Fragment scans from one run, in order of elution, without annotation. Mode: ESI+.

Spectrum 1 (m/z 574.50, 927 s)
184.0720 (106)
553.3124 (190)
559.2964 (159)
561.3036 (224)
563.3238 (335)
564.3467 (134)
566.3804 (999)
567.1990 (128)
567.3718 (200)
569.2020 (229)

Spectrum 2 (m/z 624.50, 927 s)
298.2760 (229)
355.0698 (552)
603.3353 (231)
604.3442 (592)
605.3330 (231)
610.1802 (999)
611.1837 (732)
612.1758 (448)
613.1864 (297)
619.4866 (226)

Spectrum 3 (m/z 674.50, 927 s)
280.2621 (989)
281.2657 (195)
298.2727 (999)
299.2766 (162)
429.0942 (110)
431.0862 (100)
658.3411 (94)
659.3190 (243)
660.3411 (116)
661.2792 (176)

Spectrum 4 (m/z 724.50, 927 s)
280.2603 (678)
298.2741 (912)
299.2693 (549)
409.1595 (773)
425.1349 (729)
707.3644 (488)
710.3702 (999)
711.3669 (569)
714.3662 (881)
718.3583 (552)

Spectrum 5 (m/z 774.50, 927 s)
184.0736 (371)
280.2617 (140)
298.2779 (186)
409.1603 (256)
477.0772 (263)
758.2173 (254)
758.5684 (999)
759.5675 (416)
760.5851 (234)
761.2267 (127)

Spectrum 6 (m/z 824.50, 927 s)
399.1715 (158)
409.1675 (175)
425.1349 (999)
426.1368 (310)
804.4940 (159)
805.4824 (225)
806.4851 (286)
815.3777 (160)
818.4893 (334)
820.5353 (175)

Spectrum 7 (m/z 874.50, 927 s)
416.2062 (768)
515.0350 (647)
854.1072 (958)
854.4402 (883)
855.0126 (644)
857.3748 (696)
859.3916 (641)
861.4561 (751)
862.4493 (779)
868.7109 (999)

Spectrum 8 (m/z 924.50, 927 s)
120.0825 (934)
416.2166 (930)
515.0375 (999)
684.3344 (784)
900.6180 (699)
908.4616 (682)
911.9925 (659)
912.6889 (684)
921.9983 (731)
922.6088 (645)

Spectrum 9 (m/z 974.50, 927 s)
120.0819 (367)
136.0753 (310)
416.2144 (999)
417.2161 (341)
702.3404 (433)
815.4274 (344)
957.7816 (307)
968.3332 (384)
972.9488 (375)
974.5118 (313)

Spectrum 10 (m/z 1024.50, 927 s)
147.0765 (233)
416.2133 (999)
417.2175 (210)
702.3435 (487)
815.4323 (202)
1004.1471 (232)
1006.8849 (199)
1014.3975 (200)
1018.7078 (270)
1019.5786 (239)

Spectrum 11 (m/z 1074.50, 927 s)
416.2124 (999)
702.3344 (899)
1050.5614 (370)
1052.1321 (344)
1056.2010 (333)
1058.7312 (321)
1058.9424 (360)
1059.5726 (736)
1065.0013 (389)
1068.5625 (416)

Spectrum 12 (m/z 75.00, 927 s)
53.0027 (197)
53.0375 (103)
56.0474 (101)
58.0639 (52)
59.0491 (999)
60.0815 (80)
61.0368 (120)
65.0422 (74)
69.0451 (291)
70.0639 (62)

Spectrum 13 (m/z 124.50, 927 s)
55.0547 (128)
58.0659 (848)
59.0500 (457)
59.0726 (180)
65.0392 (370)
67.0561 (127)
70.0637 (124)
114.0922 (181)
118.0869 (999)
121.0348 (171)

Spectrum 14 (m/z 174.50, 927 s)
107.0500 (277)
121.0268 (264)
133.0665 (341)
135.0449 (378)
141.0706 (343)
149.0250 (917)
158.0956 (293)
158.1546 (999)
162.1140 (322)
165.0744 (263)

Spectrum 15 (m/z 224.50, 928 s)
57.0694 (217)
129.0716 (233)
149.0221 (886)
159.0662 (271)
165.0560 (445)
173.0723 (277)
205.1588 (904)
214.2509 (999)
217.1086 (223)
220.1801 (361)

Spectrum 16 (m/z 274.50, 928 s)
119.0481 (40)
121.0262 (55)
149.0225 (999)
150.0257 (113)
201.0488 (71)
205.0855 (61)
250.2520 (67)
256.3002 (215)
257.3040 (43)
262.2516 (70)

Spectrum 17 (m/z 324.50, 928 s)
98.9833 (355)
112.8940 (290)
283.1804 (254)
301.1507 (210)
307.2446 (777)
312.1943 (230)
312.3258 (929)
314.3385 (999)
317.1122 (346)
320.2596 (376)

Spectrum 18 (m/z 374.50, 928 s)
105.0714 (253)
119.0508 (197)
149.0239 (206)
268.2653 (999)
269.2700 (201)
293.1874 (154)
302.1877 (230)
358.2897 (396)
367.2177 (161)
371.3284 (143)

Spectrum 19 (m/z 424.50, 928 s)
119.0489 (198)
267.1236 (238)
376.2569 (247)
387.1810 (144)
409.1631 (666)
409.2858 (214)
410.1657 (181)
414.2148 (999)
415.2187 (404)
415.3218 (131)

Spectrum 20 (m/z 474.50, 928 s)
184.0718 (999)
221.0444 (485)
299.1392 (463)
341.0157 (843)
342.0145 (380)
429.0874 (485)
445.1201 (588)
467.1003 (433)
468.3117 (685)
469.3017 (392)

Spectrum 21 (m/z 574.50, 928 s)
280.2660 (151)
552.2562 (161)
554.3502 (133)
561.3228 (240)
563.3372 (171)
564.3645 (137)
565.3038 (147)
566.3805 (999)
567.3806 (414)
571.2869 (141)

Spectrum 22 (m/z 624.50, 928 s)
221.0852 (231)
280.2617 (255)
355.0700 (772)
356.0692 (229)
357.0675 (227)
604.3445 (373)
610.1835 (999)
611.1857 (612)
612.1854 (356)
619.4928 (290)

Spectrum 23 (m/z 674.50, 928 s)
280.2637 (999)
281.2672 (192)
298.2765 (885)
299.2778 (150)
657.3229 (85)
659.3197 (315)
660.3354 (128)
661.3173 (226)
662.3568 (85)
669.2320 (111)

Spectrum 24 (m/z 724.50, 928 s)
280.2584 (999)
298.2721 (931)
409.1646 (576)
425.1358 (675)
701.4524 (620)
706.3366 (667)
708.3908 (780)
709.4014 (603)
713.3024 (601)
722.4075 (654)

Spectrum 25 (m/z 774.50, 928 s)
184.0733 (513)
298.2736 (207)
409.1629 (283)
414.2170 (267)
477.0791 (195)
758.2253 (309)
758.5693 (999)
759.5665 (461)
760.5710 (270)
769.3030 (203)

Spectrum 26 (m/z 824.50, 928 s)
416.2161 (196)
425.1368 (999)
426.1349 (174)
589.4114 (172)
803.4133 (193)
806.4928 (310)
807.4926 (323)
811.6228 (274)
818.4833 (304)
822.4286 (217)

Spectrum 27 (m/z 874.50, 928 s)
416.2067 (500)
425.1401 (850)
499.0764 (671)
515.0374 (736)
854.2303 (597)
856.4743 (646)
857.4909 (999)
859.4088 (506)
866.4689 (512)
866.5225 (465)

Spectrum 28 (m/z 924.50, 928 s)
120.0814 (725)
136.0781 (441)
398.2119 (405)
416.2153 (999)
740.3039 (437)
815.4194 (450)
906.4319 (411)
909.4114 (400)
919.7985 (451)
921.9759 (426)

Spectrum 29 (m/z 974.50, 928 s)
120.0776 (397)
136.0742 (374)
416.2044 (999)
702.3453 (710)
798.4145 (371)
959.0122 (493)
964.2988 (378)
968.3791 (422)
971.0127 (380)
971.3495 (583)

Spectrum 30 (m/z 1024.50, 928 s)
120.0797 (286)
136.0745 (247)
248.1231 (313)
416.2132 (999)
702.3425 (428)
1007.0355 (284)
1015.3642 (366)
1019.5405 (295)
1021.5040 (274)
1022.6503 (238)

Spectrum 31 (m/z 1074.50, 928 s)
416.2148 (999)
702.3397 (440)
1052.2207 (339)
1054.4424 (300)
1055.0168 (294)
1058.4232 (376)
1061.7310 (301)
1068.5778 (390)
1069.7653 (343)
1070.1396 (305)

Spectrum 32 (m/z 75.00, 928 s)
51.0210 (57)
53.0031 (131)
53.0397 (51)
59.0497 (999)
60.0474 (59)
60.0799 (79)
61.0362 (90)
69.0452 (189)
70.0629 (143)
72.0814 (51)

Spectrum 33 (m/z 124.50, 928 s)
58.0645 (662)
59.0482 (502)
59.0701 (186)
65.0373 (209)
72.0795 (173)
73.0632 (147)
91.0512 (107)
118.0849 (999)
121.0277 (175)
122.0949 (140)

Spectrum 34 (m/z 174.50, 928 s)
107.0486 (175)
133.0643 (178)
135.0426 (456)
149.0216 (737)
158.1533 (999)
161.0990 (221)
165.0684 (178)
166.0792 (218)
170.0960 (194)
171.1483 (176)

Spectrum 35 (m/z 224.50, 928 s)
93.0703 (235)
129.0736 (224)
149.0233 (885)
159.0647 (384)
165.0586 (406)
177.0564 (273)
205.1615 (753)
206.1686 (251)
214.2549 (999)
220.1799 (248)

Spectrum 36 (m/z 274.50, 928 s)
67.0536 (50)
119.0481 (52)
149.0221 (999)
150.0249 (148)
201.0481 (71)
205.0851 (85)
250.2520 (102)
256.2976 (325)
257.3058 (46)
262.2512 (119)

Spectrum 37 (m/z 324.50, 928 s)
98.9855 (408)
174.9937 (254)
307.2509 (395)
311.2119 (254)
312.3297 (620)
313.3354 (208)
314.3420 (999)
315.2343 (201)
315.3469 (223)
318.2815 (327)

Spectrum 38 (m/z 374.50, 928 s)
105.0694 (273)
119.0493 (277)
149.0253 (320)
268.2650 (999)
275.1763 (215)
292.2038 (247)
293.1908 (384)
302.1878 (549)
358.2961 (731)
371.3320 (223)

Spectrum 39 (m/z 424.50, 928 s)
119.0491 (126)
267.1236 (117)
376.2633 (294)
377.2648 (76)
409.1624 (454)
409.2870 (145)
410.1645 (143)
414.2169 (999)
415.2199 (348)
416.2136 (188)

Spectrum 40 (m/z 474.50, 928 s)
184.0742 (999)
221.0453 (527)
341.0197 (970)
429.0870 (558)
429.3030 (661)
445.1251 (858)
446.1265 (473)
467.1027 (518)
468.3116 (992)
469.3084 (512)

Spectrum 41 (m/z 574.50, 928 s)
551.2976 (171)
553.3134 (172)
559.3048 (164)
561.2105 (175)
561.3148 (202)
562.3610 (156)
563.3167 (305)
564.3449 (193)
566.3837 (999)
567.3882 (319)

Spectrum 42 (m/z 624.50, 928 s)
280.2662 (226)
298.2771 (256)
355.0706 (856)
356.0718 (280)
603.3518 (270)
604.3430 (398)
610.1855 (999)
611.1899 (785)
612.1818 (493)
615.2874 (225)

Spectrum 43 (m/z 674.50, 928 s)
280.2629 (999)
281.2643 (198)
298.2716 (826)
299.2744 (225)
376.2576 (123)
429.0949 (97)
659.3159 (403)
660.3314 (168)
661.2936 (134)
662.3604 (103)

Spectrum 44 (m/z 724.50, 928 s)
280.2654 (517)
298.2757 (999)
701.2972 (797)
701.3844 (670)
702.3145 (775)
703.3597 (628)
709.3297 (653)
710.3568 (525)
712.4576 (526)
720.5193 (505)

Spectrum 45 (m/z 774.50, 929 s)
184.0721 (514)
298.2737 (190)
398.2374 (220)
409.1586 (264)
414.2151 (645)
477.0781 (298)
758.2292 (205)
758.5647 (999)
759.5640 (410)
760.5743 (289)

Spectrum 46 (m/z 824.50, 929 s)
120.0804 (379)
416.2165 (469)
425.1401 (716)
804.4661 (478)
806.5003 (999)
808.5621 (517)
809.3867 (427)
810.6134 (386)
815.4482 (413)
818.4781 (509)

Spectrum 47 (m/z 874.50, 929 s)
120.0805 (503)
416.2130 (999)
417.2194 (467)
854.8203 (412)
855.4258 (672)
858.2346 (413)
866.5900 (497)
870.4368 (841)
870.8196 (513)
870.9827 (416)

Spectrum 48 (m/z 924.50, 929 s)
120.0805 (705)
136.0735 (408)
398.1970 (503)
416.2156 (999)
515.0401 (685)
702.3426 (691)
910.1821 (514)
911.6099 (458)
911.7930 (420)
913.4047 (487)

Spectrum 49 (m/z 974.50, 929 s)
120.0802 (365)
136.0753 (314)
248.1243 (320)
416.2117 (999)
702.3539 (437)
703.3436 (381)
740.3370 (328)
954.6722 (361)
969.5643 (401)
972.3550 (339)

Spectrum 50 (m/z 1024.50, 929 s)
248.1246 (273)
416.2162 (999)
417.2210 (313)
684.3179 (269)
702.3326 (575)
815.4377 (270)
1001.4442 (258)
1001.9331 (259)
1002.5500 (248)
1008.4112 (259)

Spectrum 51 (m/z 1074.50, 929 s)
416.2172 (999)
702.3438 (528)
1052.7538 (322)
1055.8105 (353)
1062.5641 (314)
1064.6317 (377)
1067.3955 (355)
1069.0498 (292)
1070.4210 (283)
1072.8322 (335)

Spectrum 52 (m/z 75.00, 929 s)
50.0134 (64)
53.0026 (119)
53.0396 (88)
56.0503 (78)
59.0488 (999)
60.0517 (156)
60.0811 (52)
61.0261 (52)
69.0455 (171)
72.0431 (46)

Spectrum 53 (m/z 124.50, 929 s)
57.0657 (114)
58.0651 (606)
59.0495 (328)
59.0734 (114)
65.0388 (144)
72.0814 (161)
91.0543 (130)
118.0870 (999)
121.0285 (170)
122.0993 (103)

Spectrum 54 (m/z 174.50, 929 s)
91.0550 (204)
105.0710 (168)
133.0985 (190)
135.0425 (401)
135.1007 (221)
149.0220 (973)
158.1526 (999)
159.0645 (169)
163.0352 (273)
170.0965 (279)

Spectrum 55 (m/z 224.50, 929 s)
93.0683 (285)
95.0837 (290)
149.0220 (790)
159.0641 (411)
165.0558 (261)
205.1573 (651)
214.0875 (257)
214.2523 (999)
219.1738 (242)
220.1818 (242)

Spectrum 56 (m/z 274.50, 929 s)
57.0698 (36)
119.0489 (37)
149.0232 (999)
150.0272 (139)
201.0492 (65)
205.0860 (51)
250.2511 (55)
256.3009 (311)
257.3022 (52)
262.2527 (90)

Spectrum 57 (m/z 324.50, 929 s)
98.9828 (543)
174.9941 (425)
282.2727 (310)
305.1741 (308)
307.2505 (912)
312.1845 (335)
312.3266 (998)
314.3450 (999)
320.2560 (375)
320.2957 (309)

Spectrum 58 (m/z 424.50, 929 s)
119.0466 (96)
267.1186 (133)
376.2588 (280)
387.1789 (80)
409.1608 (302)
410.1656 (91)
414.2126 (999)
415.2176 (341)
415.3176 (101)
416.2126 (167)

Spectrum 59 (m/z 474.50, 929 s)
184.0717 (917)
221.0432 (370)
299.1404 (421)
341.0134 (634)
429.0853 (556)
429.2944 (999)
430.3019 (389)
445.1139 (687)
467.0927 (511)
468.3057 (587)

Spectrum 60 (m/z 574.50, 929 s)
551.3174 (137)
553.2620 (301)
557.3227 (134)
559.2971 (192)
561.3269 (192)
562.3199 (172)
563.3224 (172)
564.3464 (250)
566.3779 (999)
567.3858 (375)

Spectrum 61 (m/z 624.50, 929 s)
221.0836 (261)
280.2631 (295)
281.0475 (243)
355.0723 (999)
357.0696 (253)
604.3407 (324)
610.1822 (761)
611.1793 (429)
612.1754 (308)
615.4412 (248)

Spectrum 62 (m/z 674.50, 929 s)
280.2639 (999)
281.2665 (221)
298.2750 (776)
299.2780 (211)
429.0891 (138)
657.3047 (201)
659.3231 (379)
660.3161 (226)
661.2998 (229)
665.3241 (140)

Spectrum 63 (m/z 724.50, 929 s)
280.2599 (342)
298.2732 (310)
701.2925 (373)
705.3264 (332)
707.3084 (299)
708.4303 (485)
709.3777 (999)
710.3695 (510)
712.3629 (420)
719.3372 (334)

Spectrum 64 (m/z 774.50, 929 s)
184.0745 (460)
398.2431 (241)
409.1675 (232)
414.2192 (953)
415.2232 (189)
477.0847 (277)
758.2294 (242)
758.5762 (999)
759.5741 (510)
760.5884 (389)

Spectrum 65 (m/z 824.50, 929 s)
120.0800 (276)
409.1586 (222)
425.1379 (999)
801.4414 (218)
804.4677 (351)
806.4850 (507)
809.5863 (227)
810.5997 (266)
820.4529 (285)
822.5378 (290)

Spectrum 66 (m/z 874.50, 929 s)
414.2173 (999)
416.2196 (492)
425.1368 (497)
515.0385 (730)
853.4373 (658)
860.5753 (537)
861.4495 (553)
864.5181 (687)
866.4042 (560)
872.3718 (774)

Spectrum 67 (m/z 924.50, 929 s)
120.0789 (653)
416.2125 (697)
515.0361 (999)
702.3390 (703)
815.4329 (479)
907.2542 (659)
907.4709 (508)
908.2559 (509)
913.4137 (715)
922.0298 (802)

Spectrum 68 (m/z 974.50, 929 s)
136.0765 (288)
416.2077 (999)
702.3432 (458)
815.4184 (400)
963.8716 (366)
968.6356 (533)
969.6022 (298)
970.6290 (267)
971.1703 (318)
972.2092 (329)

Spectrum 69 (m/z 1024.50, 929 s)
120.0791 (317)
136.0752 (278)
288.1546 (316)
416.2146 (999)
684.3379 (486)
702.3426 (486)
740.3117 (331)
815.4289 (321)
1005.0481 (294)
1008.3456 (357)

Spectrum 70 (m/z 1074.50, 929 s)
398.1994 (346)
416.2087 (999)
702.3479 (355)
1053.4017 (368)
1056.2917 (405)
1062.6301 (358)
1063.5243 (331)
1064.7079 (312)
1065.5435 (350)
1068.2782 (322)

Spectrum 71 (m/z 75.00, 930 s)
53.0007 (115)
53.0381 (58)
59.0483 (999)
60.0431 (73)
61.0268 (77)
69.0439 (181)
70.0476 (49)
70.0647 (62)
72.0460 (33)
72.0786 (33)

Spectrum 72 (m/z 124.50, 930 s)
58.0649 (790)
59.0491 (429)
59.0737 (149)
65.0387 (259)
73.0665 (225)
91.0515 (137)
109.0091 (134)
118.0855 (999)
119.0888 (152)
121.0304 (295)

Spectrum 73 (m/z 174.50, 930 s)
89.0587 (258)
107.0458 (296)
133.0618 (299)
135.0442 (689)
135.0990 (316)
137.0961 (303)
149.0219 (999)
158.1530 (937)
162.1154 (452)
163.0368 (365)

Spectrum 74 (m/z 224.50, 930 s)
149.0213 (989)
159.0637 (333)
177.0548 (326)
205.1570 (999)
208.1695 (243)
214.0896 (242)
214.2517 (813)
217.1068 (293)
219.1706 (334)
220.1793 (806)

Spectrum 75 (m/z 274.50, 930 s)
57.0694 (40)
149.0231 (999)
150.0267 (160)
201.0488 (70)
205.0842 (69)
250.2543 (73)
255.1772 (38)
256.2996 (317)
257.3001 (63)
262.2514 (65)

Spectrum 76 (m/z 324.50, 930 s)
59.0481 (421)
98.9839 (789)
112.8968 (334)
251.0085 (322)
301.1402 (262)
307.2474 (999)
312.3293 (952)
313.1906 (266)
314.3418 (845)
320.2630 (279)

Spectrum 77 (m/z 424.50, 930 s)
119.0481 (78)
267.1201 (105)
376.2585 (274)
377.2627 (85)
409.1653 (278)
409.2797 (104)
414.2148 (999)
415.2186 (295)
416.2159 (179)
421.3143 (124)

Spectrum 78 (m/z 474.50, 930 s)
184.0710 (473)
221.0447 (320)
221.0840 (253)
341.0190 (455)
429.0865 (319)
429.2975 (999)
430.3029 (358)
445.1137 (524)
468.3037 (537)
471.2883 (241)

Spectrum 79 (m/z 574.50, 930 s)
553.2569 (207)
553.3179 (225)
555.3102 (203)
557.2933 (183)
561.3360 (318)
563.3333 (362)
564.3512 (267)
566.3781 (999)
567.3807 (355)
569.1990 (268)

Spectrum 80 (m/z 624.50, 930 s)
355.0671 (626)
356.0672 (206)
604.3412 (435)
606.3568 (267)
610.1791 (999)
611.1807 (684)
612.1800 (462)
613.3055 (330)
615.2566 (191)
619.4805 (195)

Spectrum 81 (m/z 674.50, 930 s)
280.2628 (999)
281.2633 (245)
298.2746 (798)
299.2775 (178)
376.2546 (120)
429.0833 (152)
459.3423 (120)
659.3151 (685)
660.3176 (192)
661.2964 (274)

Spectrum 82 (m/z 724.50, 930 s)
280.2635 (719)
298.2730 (554)
701.2895 (846)
702.3413 (999)
708.3424 (576)
713.3249 (873)
715.3240 (564)
717.3794 (603)
718.3226 (525)
720.3419 (603)

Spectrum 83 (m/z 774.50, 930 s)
184.0745 (375)
398.2444 (347)
409.1658 (206)
414.2169 (999)
415.2239 (276)
758.5722 (970)
759.2249 (205)
759.5729 (371)
760.5869 (198)
769.3118 (206)

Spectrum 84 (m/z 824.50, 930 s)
416.2147 (470)
425.1320 (999)
801.4053 (513)
804.4969 (440)
806.5800 (576)
808.4719 (439)
811.3705 (485)
816.4898 (545)
818.4872 (506)
822.5411 (430)

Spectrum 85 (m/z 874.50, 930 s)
120.0809 (420)
414.2118 (999)
416.2115 (609)
515.0442 (473)
853.0389 (458)
854.4860 (509)
855.4385 (491)
860.4523 (427)
870.5952 (428)
871.0911 (461)

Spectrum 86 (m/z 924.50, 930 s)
120.0785 (539)
416.2085 (999)
515.0340 (924)
702.3453 (759)
903.5366 (582)
905.4343 (513)
908.2486 (518)
910.6184 (533)
912.4764 (607)
921.9921 (554)

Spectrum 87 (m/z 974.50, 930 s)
416.2183 (999)
515.0408 (370)
702.3433 (486)
914.9929 (429)
938.3508 (330)
955.4201 (410)
962.4243 (334)
965.2812 (360)
965.5609 (403)
967.3784 (363)

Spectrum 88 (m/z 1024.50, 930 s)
248.1241 (343)
416.2147 (999)
684.3347 (354)
702.3351 (439)
1006.8295 (351)
1008.1000 (291)
1016.2288 (343)
1017.2974 (294)
1017.5743 (342)
1021.5260 (342)

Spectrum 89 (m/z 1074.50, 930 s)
248.1251 (386)
416.2161 (999)
702.3331 (614)
1051.5416 (501)
1058.5870 (335)
1062.5018 (349)
1063.1425 (435)
1066.0503 (501)
1067.5216 (335)
1070.4672 (421)

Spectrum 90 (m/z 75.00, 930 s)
53.0022 (122)
53.0385 (38)
58.0704 (37)
58.8677 (51)
59.0502 (999)
60.0515 (62)
60.0817 (49)
61.0329 (94)
69.0450 (236)
72.0818 (125)

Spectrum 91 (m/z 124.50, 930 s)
58.0649 (845)
59.0478 (357)
59.0707 (181)
65.0372 (256)
73.0638 (141)
102.0918 (144)
118.0846 (999)
121.0299 (182)
121.0839 (197)
122.0953 (143)

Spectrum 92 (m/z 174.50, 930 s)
73.0655 (246)
107.0839 (243)
135.0439 (448)
135.0997 (287)
149.0232 (999)
158.1533 (759)
162.1123 (338)
163.0396 (246)
164.1206 (262)
170.0950 (353)

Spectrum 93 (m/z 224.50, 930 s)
73.0641 (282)
91.0558 (253)
149.0239 (999)
159.0659 (443)
165.0565 (409)
205.1599 (713)
214.2552 (737)
215.2574 (281)
217.1090 (336)
220.1842 (300)

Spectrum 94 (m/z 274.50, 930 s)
57.0704 (43)
119.0489 (41)
149.0237 (999)
150.0274 (134)
201.0504 (54)
205.0876 (61)
250.2518 (76)
256.3009 (420)
257.3048 (94)
262.2515 (77)

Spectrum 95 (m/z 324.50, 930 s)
59.0488 (408)
98.9837 (645)
112.8954 (360)
282.2670 (285)
287.1963 (254)
301.1365 (260)
307.2471 (999)
312.3253 (948)
314.3398 (876)
317.1100 (274)

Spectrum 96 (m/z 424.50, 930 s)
376.2622 (268)
377.2619 (83)
387.1850 (93)
409.1591 (243)
409.2771 (103)
414.2151 (999)
415.2197 (288)
416.2186 (138)
417.2114 (81)
421.3114 (88)

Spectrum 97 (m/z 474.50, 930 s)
184.0735 (348)
341.0206 (277)
429.2998 (999)
430.3041 (322)
445.1222 (385)
453.1755 (200)
459.2123 (208)
467.1006 (216)
468.3070 (486)
471.2957 (236)

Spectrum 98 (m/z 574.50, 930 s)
553.2675 (335)
559.3117 (209)
561.3150 (196)
563.3333 (299)
564.3497 (276)
565.3637 (234)
566.3815 (999)
567.2070 (207)
567.3948 (208)
569.2123 (244)

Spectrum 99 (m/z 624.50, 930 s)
355.0714 (501)
356.0738 (201)
601.2961 (178)
603.3428 (196)
604.3416 (303)
610.1839 (999)
611.1819 (629)
612.1819 (414)
613.1784 (246)
615.4386 (180)

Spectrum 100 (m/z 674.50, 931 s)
280.2641 (999)
281.2684 (250)
298.2754 (996)
299.2824 (151)
429.0859 (174)
441.3415 (159)
459.3405 (177)
659.3229 (370)
660.3306 (146)
661.3270 (230)

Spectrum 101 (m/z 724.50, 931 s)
280.2645 (999)
298.2727 (672)
409.1621 (600)
414.2101 (430)
425.1365 (732)
695.0523 (576)
703.3760 (491)
710.4041 (518)
712.4742 (583)
713.3361 (475)

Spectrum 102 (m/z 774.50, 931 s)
184.0752 (378)
398.2407 (267)
414.2158 (999)
415.2180 (213)
758.2307 (185)
758.5679 (736)
759.5771 (430)
760.5712 (246)
764.3565 (203)
769.3145 (204)

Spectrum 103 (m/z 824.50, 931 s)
414.2147 (538)
425.1371 (999)
507.0950 (818)
804.4719 (472)
806.4872 (624)
807.5801 (535)
813.4697 (814)
816.2637 (454)
820.5306 (650)
821.5741 (844)

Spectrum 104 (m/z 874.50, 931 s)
120.0792 (488)
398.2117 (446)
414.2142 (684)
416.2121 (999)
852.8249 (540)
854.2044 (449)
859.0753 (422)
860.6925 (434)
868.4519 (483)
871.5131 (413)

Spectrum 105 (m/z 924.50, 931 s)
120.0807 (523)
416.2153 (999)
515.0358 (562)
545.0490 (876)
702.3487 (908)
703.3535 (574)
752.3314 (556)
906.8263 (517)
907.2533 (631)
913.3968 (519)

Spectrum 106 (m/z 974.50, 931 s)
120.0809 (542)
416.2172 (999)
417.2231 (395)
702.3484 (474)
798.4213 (370)
815.4341 (591)
848.1833 (354)
963.9187 (422)
970.2986 (611)
971.6388 (495)

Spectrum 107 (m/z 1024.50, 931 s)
416.2162 (999)
702.3403 (651)
1008.3649 (316)
1008.5346 (345)
1009.5037 (444)
1009.7322 (308)
1011.5773 (315)
1016.1695 (316)
1021.4924 (308)
1022.1975 (457)

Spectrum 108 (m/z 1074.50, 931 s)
416.2126 (999)
684.3339 (343)
702.3360 (594)
1052.3038 (390)
1052.8555 (322)
1053.6234 (428)
1058.6384 (450)
1067.2202 (303)
1068.9913 (415)
1072.7917 (300)

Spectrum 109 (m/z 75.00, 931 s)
53.0004 (92)
57.0624 (61)
58.8744 (37)
59.0483 (999)
60.0789 (143)
61.0306 (90)
69.0439 (145)
70.0642 (66)
72.0447 (53)
72.0783 (129)

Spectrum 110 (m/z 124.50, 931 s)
58.0655 (583)
59.0498 (473)
59.0731 (164)
65.0394 (245)
72.0820 (161)
73.0638 (112)
91.0551 (121)
93.0591 (108)
109.0096 (123)
118.0862 (999)

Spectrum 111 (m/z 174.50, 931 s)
73.0644 (187)
105.0714 (219)
109.1007 (183)
112.8957 (186)
135.0468 (579)
135.1061 (249)
149.0262 (588)
158.1540 (999)
162.1167 (291)
170.0930 (215)

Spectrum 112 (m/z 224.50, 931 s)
73.0657 (211)
121.0629 (204)
149.0252 (999)
159.0661 (299)
165.0544 (234)
205.1605 (882)
207.1607 (262)
214.0878 (211)
214.2551 (821)
217.1105 (253)

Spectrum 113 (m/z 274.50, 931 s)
57.0682 (50)
121.0299 (40)
149.0222 (999)
150.0252 (147)
201.0503 (43)
205.0860 (71)
250.2526 (51)
256.2982 (500)
257.3004 (125)
262.2520 (54)

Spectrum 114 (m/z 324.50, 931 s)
59.0486 (321)
98.9816 (329)
112.8923 (333)
307.2459 (893)
311.1883 (322)
312.3264 (999)
314.3409 (559)
317.1118 (287)
318.2796 (263)
320.2693 (225)

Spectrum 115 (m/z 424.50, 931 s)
267.1240 (73)
376.2611 (266)
387.1823 (91)
409.1672 (220)
409.2845 (97)
414.2168 (999)
415.2176 (308)
416.2162 (141)
417.2096 (68)
421.3195 (112)

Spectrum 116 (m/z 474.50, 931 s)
184.0745 (299)
221.0473 (249)
341.0180 (333)
429.3036 (999)
430.2977 (384)
445.1194 (264)
453.1716 (243)
455.3067 (205)
465.2929 (250)
468.3127 (272)

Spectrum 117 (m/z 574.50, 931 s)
553.2503 (368)
553.2908 (425)
554.2665 (377)
559.2966 (291)
561.3223 (441)
563.3267 (326)
564.3486 (443)
565.3487 (281)
566.3801 (999)
567.3766 (366)

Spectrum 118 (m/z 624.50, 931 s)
280.2640 (203)
355.0697 (634)
356.0725 (171)
585.3388 (199)
603.3568 (197)
604.3477 (343)
610.1844 (999)
611.1848 (598)
612.1846 (423)
613.1775 (214)

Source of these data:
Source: Homo sapiens
Mass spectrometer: TripleTOF 5600+
Clinical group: NASH without carcinoma
Method: SWATH positive mode
Material: serum
Study: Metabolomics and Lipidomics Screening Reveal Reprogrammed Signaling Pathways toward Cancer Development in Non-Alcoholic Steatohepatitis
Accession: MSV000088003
